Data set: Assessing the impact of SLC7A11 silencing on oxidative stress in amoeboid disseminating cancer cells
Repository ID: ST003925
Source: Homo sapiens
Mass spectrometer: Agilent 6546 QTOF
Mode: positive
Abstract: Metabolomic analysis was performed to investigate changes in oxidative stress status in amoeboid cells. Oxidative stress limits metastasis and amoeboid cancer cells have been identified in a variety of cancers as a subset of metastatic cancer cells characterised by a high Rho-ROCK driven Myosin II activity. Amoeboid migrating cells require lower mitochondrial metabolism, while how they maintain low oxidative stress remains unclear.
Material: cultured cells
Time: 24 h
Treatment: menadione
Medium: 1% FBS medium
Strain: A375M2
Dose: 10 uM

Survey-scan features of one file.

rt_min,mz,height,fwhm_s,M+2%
7.02,609.182,5.5e3,5,-
7.02,554.175,5.4e3,6,-
7.02,114.054,5.4e3,42,-
7.02,817.064,5.3e3,7,-
7.04,249.083,1.4e4,21,-
7.04,554.171,7.7e3,4,-
7.04,169.132,7.4e3,13,-
7.04,730.134,5.7e3,5,-
7.04,227.132,5.6e3,8,-
7.05,199.070,1.7e4,13,-
7.05,213.085,1.4e4,11,-
7.05,259.091,1.0e4,11,-
7.05,367.992,9.3e3,21,-
7.05,176.064,6.2e3,22,-
7.07,129.138,9.5e3,12,-
7.07,355.232,7.7e3,8,-
7.09,361.182,2.6e4,7,-
7.09,316.112,2.6e4,7,-
7.09,252.169,2.2e4,5,-
7.09,155.117,1.6e4,13,-
7.09,124.075,1.3e4,12,-
7.09,257.055,1.1e4,7,-
7.09,134.044,1.1e4,5,-
7.09,164.081,9.7e3,5,-
7.09,297.226,6.9e3,5,-
7.10,250.092,2.8e4,6,-
7.10,298.095,2.3e4,6,-
7.10,119.034,9.1e3,7,-
7.10,120.054,6.5e3,5,-
7.10,193.105,5.6e3,7,-
7.10,110.077,5.6e3,6,-
7.12,239.101,2.1e4,11,-
7.12,204.038,2.0e4,7,-
7.12,269.108,1.2e4,25,-
7.12,124.086,6.2e3,16,-
7.14,109.004,1.9e4,7,-
7.14,211.142,1.3e4,8,-
7.14,323.130,1.2e4,5,-
7.14,113.070,9.0e3,12,-
7.14,182.056,7.8e3,8,-
